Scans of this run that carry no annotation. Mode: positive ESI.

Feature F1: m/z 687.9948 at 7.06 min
{"mz_array": [685.438, 686.441, 157.100, 684.976, 684.467, 669.949, 669.447, 177.098, 663.445, 99.050, 668.447, 158.104, 670.454, 215.147, 371.232, 684.757, 429.275], "intensity_array": [100, 54, 16, 9, 9, 8, 8, 4, 4, 3, 3, 3, 3, 3, 3, 3, 3]}

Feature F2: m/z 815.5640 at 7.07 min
{"mz_array": [815.563, 811.820, 812.061, 117.065, 785.534, 786.538, 811.562, 786.039, 690.475, 778.527, 765.508, 765.847, 690.970], "intensity_array": [100, 1, 1, 1, 1, 1, 1, 1, 1, 1, 1, 1, 1]}

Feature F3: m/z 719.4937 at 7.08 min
{"mz_array": [719.493, 690.472, 690.975, 717.146, 716.809, 717.478, 691.474, 717.815, 691.977, 157.099], "intensity_array": [100, 22, 15, 7, 5, 5, 4, 2, 1, 1]}

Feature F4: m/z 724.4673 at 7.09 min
{"mz_array": [690.472, 690.973, 720.998, 691.475, 685.437, 721.497, 720.498, 691.978, 686.443, 722.479, 722.142, 721.999, 722.817, 692.476, 702.466, 702.802, 719.996], "intensity_array": [100, 87, 44, 40, 25, 18, 14, 13, 10, 8, 6, 5, 4, 4, 3, 3, 2]}

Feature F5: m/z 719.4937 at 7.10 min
{"mz_array": [719.494, 690.472, 690.974, 717.146, 716.813, 717.481, 717.813, 691.479, 157.100, 691.977], "intensity_array": [100, 10, 8, 6, 5, 4, 2, 2, 1, 1]}

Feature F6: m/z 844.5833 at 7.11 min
{"mz_array": [844.584, 815.564, 816.063, 816.564, 814.555, 840.834, 817.068, 825.828, 815.056, 826.075, 826.319, 719.992, 825.571, 785.195, 811.569, 840.588, 175.112, 720.501, 551.704, 841.189, 841.332, 785.533], "intensity_array": [100, 41, 27, 10, 5, 4, 3, 3, 3, 3, 2, 2, 2, 2, 2, 2, 2, 2, 2, 1, 1, 1]}

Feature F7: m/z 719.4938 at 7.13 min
{"mz_array": [719.493, 717.145, 716.810, 717.481, 690.473, 690.973, 717.815, 157.101, 698.466, 691.474], "intensity_array": [100, 3, 3, 3, 2, 2, 1, 1, 1, 1]}

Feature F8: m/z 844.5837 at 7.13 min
{"mz_array": [844.583, 815.563, 816.064, 816.566, 826.075, 825.822, 840.835, 814.549, 815.049, 719.995, 826.325, 817.069, 799.868, 800.200, 826.574, 720.494, 785.193, 799.534, 840.584, 800.531, 825.571, 785.862], "intensity_array": [100, 23, 15, 7, 3, 3, 2, 2, 2, 2, 2, 1, 1, 1, 1, 1, 1, 1, 1, 1, 1, 1]}

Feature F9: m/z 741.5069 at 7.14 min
{"mz_array": [741.506, 717.147, 717.479, 716.810, 738.797, 717.814, 739.135, 157.101, 738.461, 712.475, 683.125, 722.477, 678.788, 678.123, 737.827, 738.146, 730.981, 713.986, 687.818, 738.116, 738.699, 520.263], "intensity_array": [100, 4, 4, 4, 2, 2, 1, 1, 1, 1, 1, 1, 1, 1, 1, 1, 1, 1, 1, 1, 1, 1]}

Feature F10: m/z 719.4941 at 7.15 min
{"mz_array": [719.494, 717.147, 716.809, 717.479, 157.100, 717.817], "intensity_array": [100, 2, 2, 1, 1, 1]}

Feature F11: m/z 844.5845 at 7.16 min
{"mz_array": [844.584, 815.564, 816.067, 816.562, 840.834, 826.075, 785.196, 825.821, 719.996, 784.857, 826.323, 719.492, 814.558, 815.059, 785.534, 825.573, 841.083, 720.494, 817.065, 117.063, 840.580, 799.536], "intensity_array": [100, 8, 7, 3, 2, 2, 2, 2, 2, 2, 1, 1, 1, 1, 1, 1, 1, 1, 1, 1, 1, 1]}

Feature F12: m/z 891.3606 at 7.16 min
{"mz_array": [891.359, 888.612, 889.112, 415.137, 815.560, 889.612, 888.109, 719.497, 816.067, 887.602, 859.089, 845.083, 719.995, 858.581, 834.229, 499.197, 833.894, 867.917, 816.560, 815.053, 859.598, 848.562], "intensity_array": [100, 10, 7, 5, 5, 4, 4, 3, 3, 3, 3, 3, 2, 2, 2, 2, 1, 1, 1, 1, 1, 1]}

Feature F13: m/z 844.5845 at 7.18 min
{"mz_array": [844.584, 815.565, 816.063, 840.834, 826.070, 825.823, 719.492, 720.001, 785.193, 826.322, 816.564, 785.524, 117.065, 815.054, 814.552, 840.581, 819.215, 175.111, 720.493, 841.079, 811.563, 825.579], "intensity_array": [100, 3, 3, 2, 2, 2, 1, 1, 1, 1, 1, 1, 1, 1, 1, 1, 1, 1, 1, 1, 1, 1]}

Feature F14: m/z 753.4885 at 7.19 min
{"mz_array": [719.494, 719.996, 720.497, 751.168, 750.836, 720.998, 751.503, 750.020, 751.834, 750.520, 749.518, 721.498, 736.166], "intensity_array": [100, 82, 44, 21, 19, 19, 18, 13, 7, 5, 5, 5, 2]}

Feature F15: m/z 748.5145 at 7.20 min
{"mz_array": [748.515, 719.494, 719.994, 720.494, 720.997, 157.099, 746.500, 746.162, 746.830], "intensity_array": [100, 52, 35, 10, 2, 2, 1, 1, 1]}

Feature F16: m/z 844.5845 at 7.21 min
{"mz_array": [844.585, 815.562, 840.834, 826.071, 825.821, 719.491, 719.996, 785.194, 841.076, 816.066, 785.533, 826.326, 840.583, 784.859, 814.554, 819.211, 825.570, 811.309, 117.065, 841.347, 815.058, 826.575], "intensity_array": [100, 2, 1, 1, 1, 1, 1, 1, 1, 1, 1, 1, 1, 1, 1, 1, 1, 1, 1, 1, 1, 1]}

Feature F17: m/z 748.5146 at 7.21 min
{"mz_array": [748.514, 719.492, 719.996, 720.495, 721.002, 746.492, 702.473, 726.806, 746.159], "intensity_array": [100, 33, 24, 7, 2, 1, 1, 1, 1]}

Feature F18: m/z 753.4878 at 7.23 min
{"mz_array": [719.493, 719.996, 750.019, 720.495, 751.168, 750.836, 720.998, 751.506, 750.518, 749.517, 751.836, 751.021, 721.495, 736.159, 736.492, 685.435, 686.438, 749.026], "intensity_array": [100, 88, 45, 44, 24, 20, 19, 17, 17, 14, 10, 4, 4, 4, 3, 3, 2, 2]}

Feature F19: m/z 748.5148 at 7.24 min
{"mz_array": [748.515, 719.494, 719.996, 720.497, 157.100, 720.995, 746.503, 702.136, 99.052, 727.484, 685.441, 746.840], "intensity_array": [100, 20, 12, 4, 1, 1, 1, 1, 1, 1, 1, 1]}

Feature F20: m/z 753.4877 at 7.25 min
{"mz_array": [750.019, 719.492, 719.995, 749.518, 720.497, 750.520, 751.173, 750.834, 751.507, 720.998, 751.840, 685.443, 751.021, 721.502, 736.493, 736.161, 749.013, 686.441, 749.928], "intensity_array": [100, 81, 71, 38, 36, 29, 25, 24, 18, 17, 11, 7, 6, 6, 6, 5, 4, 3, 2]}

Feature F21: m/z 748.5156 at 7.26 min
{"mz_array": [748.515, 719.494, 719.995, 746.497, 157.099, 720.500], "intensity_array": [100, 5, 4, 1, 1, 1]}

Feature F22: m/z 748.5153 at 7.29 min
{"mz_array": [748.515, 719.494, 157.100, 719.997, 746.163, 746.502, 722.156], "intensity_array": [100, 1, 1, 1, 1, 1, 1]}

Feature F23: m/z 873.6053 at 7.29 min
{"mz_array": [873.605, 844.585, 845.086, 845.589, 819.223, 819.551, 846.088, 748.514, 844.076, 818.878, 749.015, 853.577, 826.068, 853.236, 819.881, 843.582, 749.526, 837.077, 837.576, 785.197, 840.327, 852.906], "intensity_array": [100, 22, 14, 5, 4, 3, 2, 2, 2, 2, 2, 2, 2, 2, 2, 1, 1, 1, 1, 1, 1, 1]}

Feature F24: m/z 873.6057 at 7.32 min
{"mz_array": [873.605, 844.583, 845.083, 819.218, 845.586, 748.510, 819.546, 818.880, 749.017, 819.886, 844.077, 853.239, 749.520, 186.103, 853.573, 843.577, 853.908, 837.076, 846.089, 826.070, 117.065, 826.319], "intensity_array": [100, 10, 7, 2, 2, 2, 2, 2, 2, 2, 1, 1, 1, 1, 1, 1, 1, 1, 1, 1, 1, 1]}

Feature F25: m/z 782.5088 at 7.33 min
{"mz_array": [748.515, 749.017, 749.518, 750.019, 779.039, 778.541, 779.540, 756.177, 750.520, 721.817, 780.045, 756.513], "intensity_array": [100, 96, 52, 20, 17, 13, 7, 4, 4, 3, 3, 2]}

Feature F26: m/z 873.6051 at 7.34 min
{"mz_array": [873.605, 844.582, 845.085, 748.515, 819.217, 819.549, 853.243, 749.017, 852.901, 818.877, 825.822, 853.576, 843.575, 819.884, 175.111, 117.065, 749.516, 845.583, 826.332, 826.067, 836.574, 837.579], "intensity_array": [100, 4, 3, 2, 2, 2, 1, 1, 1, 1, 1, 1, 1, 1, 1, 1, 1, 1, 1, 1, 1, 1]}

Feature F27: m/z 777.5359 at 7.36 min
{"mz_array": [777.536, 748.514, 749.017, 749.518, 755.844, 775.849, 755.507, 756.176, 775.517, 721.822, 774.851, 775.195, 750.016, 157.101, 721.481, 756.510, 722.150], "intensity_array": [100, 42, 25, 8, 4, 4, 3, 3, 3, 2, 2, 2, 2, 2, 2, 1, 1]}

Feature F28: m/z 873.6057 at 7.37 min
{"mz_array": [873.605, 844.583, 819.219, 852.906, 818.880, 749.011, 853.574, 845.085, 748.510, 853.239, 175.112, 819.547, 836.577, 844.077, 157.080, 819.885, 826.076, 837.567, 837.073, 117.066, 826.333, 825.827], "intensity_array": [100, 2, 2, 1, 1, 1, 1, 1, 1, 1, 1, 1, 1, 1, 1, 1, 1, 1, 1, 1, 1, 1]}

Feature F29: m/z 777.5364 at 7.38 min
{"mz_array": [777.535, 748.513, 749.014, 749.516, 775.523, 755.843, 774.851, 755.506, 775.186, 775.857, 756.177, 157.099, 756.514, 750.019, 721.826, 215.145, 721.485, 722.485, 722.153], "intensity_array": [100, 29, 17, 5, 4, 3, 3, 3, 3, 3, 3, 2, 2, 1, 1, 1, 1, 1, 1]}

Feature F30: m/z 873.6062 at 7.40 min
{"mz_array": [873.606, 853.236, 852.910, 853.573, 818.884, 117.064, 836.568, 819.218, 826.071, 175.111, 825.821, 819.552, 837.078, 844.588, 777.545, 748.518, 800.047, 778.037, 749.016, 779.039, 749.516, 826.580], "intensity_array": [100, 1, 1, 1, 1, 1, 1, 1, 1, 1, 1, 1, 1, 1, 1, 1, 1, 1, 1, 1, 1, 1]}

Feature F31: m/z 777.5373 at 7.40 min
{"mz_array": [777.536, 748.513, 749.018, 775.518, 775.851, 775.185, 755.843, 755.508, 774.852, 756.177, 749.516, 157.099, 756.508, 722.151, 721.816, 721.483, 750.028, 116.117], "intensity_array": [100, 9, 7, 3, 3, 3, 3, 3, 2, 2, 2, 2, 1, 1, 1, 1, 1, 1]}

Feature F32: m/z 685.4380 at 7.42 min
{"mz_array": [685.438, 683.122, 682.784, 682.448, 683.458, 682.112, 519.255, 172.959, 682.693, 668.119, 655.751, 683.798, 663.102, 590.409, 186.978, 104.967, 624.079, 640.738, 656.095, 590.070, 158.940, 176.045], "intensity_array": [100, 5, 4, 4, 4, 2, 2, 2, 1, 1, 1, 1, 1, 1, 1, 1, 1, 1, 1, 1, 1, 1]}

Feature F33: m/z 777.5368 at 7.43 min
{"mz_array": [777.537, 775.190, 748.515, 775.521, 774.856, 755.839, 749.018, 755.509, 756.178, 775.854, 756.514, 157.099, 721.480, 99.051, 749.516], "intensity_array": [100, 3, 3, 3, 3, 3, 2, 2, 2, 2, 1, 1, 1, 1, 1]}

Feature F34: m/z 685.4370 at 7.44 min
{"mz_array": [685.438, 682.795, 682.117, 683.123, 682.448, 519.258, 683.451, 184.868, 639.096, 172.960, 682.695, 609.745, 683.788, 682.202, 553.446, 104.963, 228.967, 214.949, 609.411, 683.355, 683.831, 176.045], "intensity_array": [100, 5, 3, 3, 3, 2, 1, 1, 1, 1, 1, 1, 1, 1, 1, 1, 1, 1, 1, 1, 1, 1]}

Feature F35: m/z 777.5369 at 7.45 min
{"mz_array": [777.536, 775.188, 775.524, 774.855, 157.100, 755.838, 775.855, 756.177, 748.512, 755.504, 756.511], "intensity_array": [100, 3, 3, 2, 1, 1, 1, 1, 1, 1, 1]}

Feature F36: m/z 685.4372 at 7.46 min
{"mz_array": [685.436, 682.448, 682.786, 519.258, 682.118, 683.122, 609.412, 240.950, 658.441, 176.042, 214.953, 683.423, 683.449, 609.752, 186.979, 172.959, 638.767, 184.867, 641.082, 639.424, 682.693, 104.964], "intensity_array": [100, 4, 2, 2, 2, 2, 1, 1, 1, 1, 1, 1, 1, 1, 1, 1, 1, 1, 1, 1, 1, 1]}

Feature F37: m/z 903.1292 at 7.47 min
{"mz_array": [903.129, 873.606, 874.105, 901.618, 874.608, 777.536, 778.536, 872.590, 875.114, 778.041, 838.564, 873.102, 233.161, 899.234, 117.064, 789.527, 779.047, 157.081, 838.902, 872.935, 186.103, 825.572], "intensity_array": [100, 26, 22, 13, 7, 4, 3, 2, 2, 2, 2, 2, 2, 1, 1, 1, 1, 1, 1, 1, 1, 1]}

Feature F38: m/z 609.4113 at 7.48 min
{"mz_array": [609.410, 590.398, 590.064, 590.732, 172.959, 184.869, 240.951, 186.977, 589.724, 607.310, 117.065, 282.268, 563.371, 389.249, 214.951, 409.261, 606.387, 589.385, 90.947, 104.963, 281.281], "intensity_array": [100, 3, 2, 2, 2, 1, 1, 1, 1, 1, 1, 1, 1, 1, 1, 1, 1, 1, 1, 1, 1]}

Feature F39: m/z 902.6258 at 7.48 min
{"mz_array": [902.626, 873.603, 874.107, 874.608, 777.540, 778.033, 117.064, 872.590, 873.098, 778.540, 823.888, 875.101, 838.573, 839.234, 838.230, 175.112, 779.041, 872.915, 186.102, 866.589, 866.094, 838.899], "intensity_array": [100, 13, 9, 4, 4, 3, 2, 2, 2, 2, 2, 1, 1, 1, 1, 1, 1, 1, 1, 1, 1, 1]}

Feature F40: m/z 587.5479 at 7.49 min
{"mz_array": [587.547, 519.256, 520.258, 186.975, 104.964, 176.048, 521.262, 254.971, 214.948, 172.960, 585.735], "intensity_array": [100, 9, 3, 1, 1, 1, 1, 1, 1, 1, 1]}

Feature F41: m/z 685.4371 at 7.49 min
{"mz_array": [685.436, 682.453, 682.784, 682.114, 683.117, 519.259, 683.454, 682.697, 228.968, 683.416, 610.410, 172.958, 609.746, 658.106, 681.942, 210.033, 186.974, 200.933, 659.111, 240.954, 658.775, 670.945], "intensity_array": [100, 6, 3, 2, 2, 2, 1, 1, 1, 1, 1, 1, 1, 1, 1, 1, 1, 1, 1, 1, 1, 1]}

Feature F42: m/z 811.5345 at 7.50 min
{"mz_array": [777.536, 778.037, 778.539, 808.063, 779.039, 807.559, 809.217, 809.545, 808.877, 789.863, 808.561, 809.878, 790.200, 789.529, 779.542, 756.177, 755.845, 790.539, 755.504, 809.066, 756.519], "intensity_array": [100, 99, 54, 27, 20, 18, 16, 13, 12, 12, 11, 10, 9, 8, 6, 4, 4, 4, 3, 2, 2]}

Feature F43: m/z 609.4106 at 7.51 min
{"mz_array": [609.409, 590.392, 186.974, 590.730, 447.285, 282.265, 172.960, 176.044, 117.066, 254.967, 214.948, 409.263, 590.057, 331.208], "intensity_array": [100, 2, 1, 1, 1, 1, 1, 1, 1, 1, 1, 1, 1, 1]}

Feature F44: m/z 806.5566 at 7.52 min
{"mz_array": [806.556, 777.536, 778.037, 804.540, 778.537, 804.873, 804.202, 779.042, 789.863, 157.101, 789.533, 775.194, 767.783, 771.536, 254.967, 756.179, 775.529, 803.539, 755.848, 760.177, 240.957], "intensity_array": [100, 43, 30, 9, 8, 7, 7, 2, 2, 2, 2, 1, 1, 1, 1, 1, 1, 1, 1, 1, 1]}

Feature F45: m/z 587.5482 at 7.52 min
{"mz_array": [587.547, 519.258, 520.261, 186.974, 172.959], "intensity_array": [100, 9, 3, 1, 1]}

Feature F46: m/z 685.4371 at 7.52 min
{"mz_array": [685.436, 682.450, 682.785, 682.117, 172.959, 519.261, 683.454, 683.119, 609.743, 629.436, 214.953, 658.441, 186.978, 228.969, 184.868, 628.762, 682.697, 667.439, 629.084, 609.080, 660.759, 682.947], "intensity_array": [100, 7, 3, 3, 2, 2, 1, 1, 1, 1, 1, 1, 1, 1, 1, 1, 1, 1, 1, 1, 1, 1]}

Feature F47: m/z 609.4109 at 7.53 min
{"mz_array": [609.410, 117.064, 240.950, 104.965, 282.265], "intensity_array": [100, 1, 1, 1, 1]}

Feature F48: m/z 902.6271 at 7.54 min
{"mz_array": [902.626, 873.606, 874.099, 777.531, 117.066, 778.042, 872.599, 866.087, 843.233, 838.561, 175.112, 874.613, 778.540, 842.895, 186.104, 838.892, 857.576, 823.563, 240.952, 838.227, 824.221, 679.458], "intensity_array": [100, 2, 1, 1, 1, 1, 1, 1, 1, 1, 1, 1, 1, 1, 1, 1, 1, 1, 1, 1, 1, 1]}

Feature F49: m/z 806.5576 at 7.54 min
{"mz_array": [806.556, 777.535, 778.037, 804.538, 778.539, 804.204, 804.874, 157.098, 789.522, 775.182, 780.526, 215.146, 775.524, 789.863, 779.034, 805.038, 790.202, 760.191, 240.954, 775.856, 803.519, 804.040], "intensity_array": [100, 18, 13, 6, 5, 4, 3, 2, 1, 1, 1, 1, 1, 1, 1, 1, 1, 1, 1, 1, 1, 1]}

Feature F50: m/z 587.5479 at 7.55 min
{"mz_array": [587.547, 519.258, 520.261, 186.976, 104.964, 90.946, 184.870, 172.959, 254.969, 214.950, 128.927, 521.264], "intensity_array": [100, 10, 3, 2, 1, 1, 1, 1, 1, 1, 1, 1]}

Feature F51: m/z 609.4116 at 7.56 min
{"mz_array": [609.411, 172.960, 117.064, 214.952, 389.244, 563.383, 505.337], "intensity_array": [100, 1, 1, 1, 1, 1, 1]}

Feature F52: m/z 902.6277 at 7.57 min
{"mz_array": [902.627, 117.065, 843.236, 823.887, 858.251, 873.604, 823.563, 843.574, 175.112, 866.088, 777.537, 857.906, 233.156, 807.056, 865.596, 874.106, 806.544, 389.247, 157.081, 822.584, 240.953, 843.900], "intensity_array": [100, 1, 1, 1, 1, 1, 1, 1, 1, 1, 1, 1, 1, 1, 1, 1, 1, 1, 1, 1, 1, 1]}

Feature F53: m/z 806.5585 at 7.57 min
{"mz_array": [806.558, 777.535, 778.039, 804.541, 804.878, 804.205, 157.100, 778.542, 789.867, 789.534, 779.044, 780.521, 775.524, 767.779, 760.519, 804.306, 254.966, 206.121, 790.202, 755.505, 768.270, 785.534], "intensity_array": [100, 8, 5, 3, 3, 2, 2, 2, 1, 1, 1, 1, 1, 1, 1, 1, 1, 1, 1, 1, 1, 1]}

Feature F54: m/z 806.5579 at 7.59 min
{"mz_array": [806.557, 778.039, 777.538, 804.544, 157.100, 804.197, 804.870, 778.551, 775.190, 767.527, 99.050, 775.527, 206.120, 760.174], "intensity_array": [100, 3, 3, 2, 2, 2, 2, 1, 1, 1, 1, 1, 1, 1]}

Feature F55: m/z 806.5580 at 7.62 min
{"mz_array": [806.558, 157.099, 804.543, 760.517, 804.305, 777.538, 804.210, 780.522, 778.047, 215.146, 99.051, 177.100], "intensity_array": [100, 2, 1, 1, 1, 1, 1, 1, 1, 1, 1, 1]}

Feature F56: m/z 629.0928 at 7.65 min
{"mz_array": [629.093, 609.413, 609.745, 610.080, 610.408, 627.412, 609.062, 627.515, 176.045, 175.114, 117.063, 186.978, 214.951, 554.364, 525.345, 240.951, 90.945, 438.283, 563.380, 610.742, 254.969, 175.014], "intensity_array": [100, 8, 4, 4, 3, 2, 1, 1, 1, 1, 1, 1, 1, 1, 1, 1, 1, 1, 1, 1, 1, 1]}

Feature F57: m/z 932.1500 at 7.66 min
{"mz_array": [932.150, 902.626, 903.129, 930.643, 903.630, 872.592, 906.609, 806.555, 906.941, 872.919, 807.061, 872.247, 904.125, 807.561, 901.621, 809.213, 907.266, 906.283, 873.591, 876.923, 858.241, 902.117], "intensity_array": [100, 24, 15, 14, 7, 4, 4, 4, 3, 3, 3, 3, 2, 2, 2, 2, 2, 2, 2, 2, 1, 1]}

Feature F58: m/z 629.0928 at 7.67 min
{"mz_array": [629.093, 609.411, 609.745, 610.081, 609.068, 627.420, 175.111, 186.977, 389.243, 610.420, 627.523, 104.963, 214.950, 117.065, 313.185, 409.258, 447.289, 228.969], "intensity_array": [100, 4, 3, 2, 1, 1, 1, 1, 1, 1, 1, 1, 1, 1, 1, 1, 1, 1]}

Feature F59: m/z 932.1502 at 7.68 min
{"mz_array": [932.150, 902.626, 930.641, 903.129, 807.057, 903.636, 806.552, 872.590, 906.610, 906.939, 877.259, 857.908, 876.925, 807.560, 872.922, 117.064, 904.132, 906.277, 894.615, 907.275, 877.597, 808.068], "intensity_array": [100, 15, 13, 10, 5, 3, 3, 3, 3, 2, 2, 2, 2, 2, 2, 2, 2, 2, 1, 1, 1, 1]}

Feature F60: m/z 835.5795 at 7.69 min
{"mz_array": [835.579, 806.556, 807.060, 809.213, 809.547, 685.437, 807.561, 809.878, 686.445, 808.881, 775.190, 775.526, 774.852, 157.101, 814.544, 808.067, 811.306, 779.535, 810.219, 811.560, 833.890, 760.512], "intensity_array": [100, 36, 28, 12, 11, 11, 10, 5, 5, 5, 3, 2, 2, 2, 2, 2, 2, 2, 2, 2, 2, 2]}

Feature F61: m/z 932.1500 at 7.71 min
{"mz_array": [932.150, 930.638, 902.627, 903.126, 906.611, 877.598, 903.630, 877.260, 806.554, 876.924, 877.930, 906.273, 906.951, 895.109, 807.053, 872.929, 872.590, 895.622, 907.272, 807.562, 447.285, 175.109], "intensity_array": [100, 10, 6, 4, 3, 3, 2, 2, 2, 2, 2, 2, 2, 2, 2, 1, 1, 1, 1, 1, 1, 1]}

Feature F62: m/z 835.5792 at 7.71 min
{"mz_array": [835.579, 806.556, 807.059, 809.211, 685.438, 809.547, 807.565, 809.884, 808.879, 686.440, 810.216, 779.527, 779.859, 157.101, 775.522, 775.193, 780.196, 811.312, 814.206, 794.533, 774.855, 800.560], "intensity_array": [100, 25, 17, 7, 6, 5, 5, 4, 4, 3, 2, 2, 2, 2, 2, 2, 2, 2, 2, 2, 2, 1]}

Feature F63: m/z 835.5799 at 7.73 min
{"mz_array": [835.579, 806.556, 807.058, 809.211, 809.548, 685.437, 807.558, 686.444, 833.554, 157.101, 809.886, 808.873, 794.545, 775.187, 813.889, 779.855, 811.317, 794.867, 780.191, 779.534, 813.549, 814.547], "intensity_array": [100, 14, 11, 6, 5, 5, 4, 3, 3, 2, 2, 2, 2, 2, 2, 1, 1, 1, 1, 1, 1, 1]}

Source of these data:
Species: Paenibacillus
Acquired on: impact HD
Study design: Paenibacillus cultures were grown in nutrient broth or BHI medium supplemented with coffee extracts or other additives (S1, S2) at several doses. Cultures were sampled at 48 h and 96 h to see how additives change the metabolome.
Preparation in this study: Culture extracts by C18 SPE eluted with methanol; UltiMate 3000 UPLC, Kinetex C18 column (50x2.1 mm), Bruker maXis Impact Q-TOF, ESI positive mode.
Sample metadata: time: 48 h; material: bacterial culture extract; medium: Nutrient Broth
Title: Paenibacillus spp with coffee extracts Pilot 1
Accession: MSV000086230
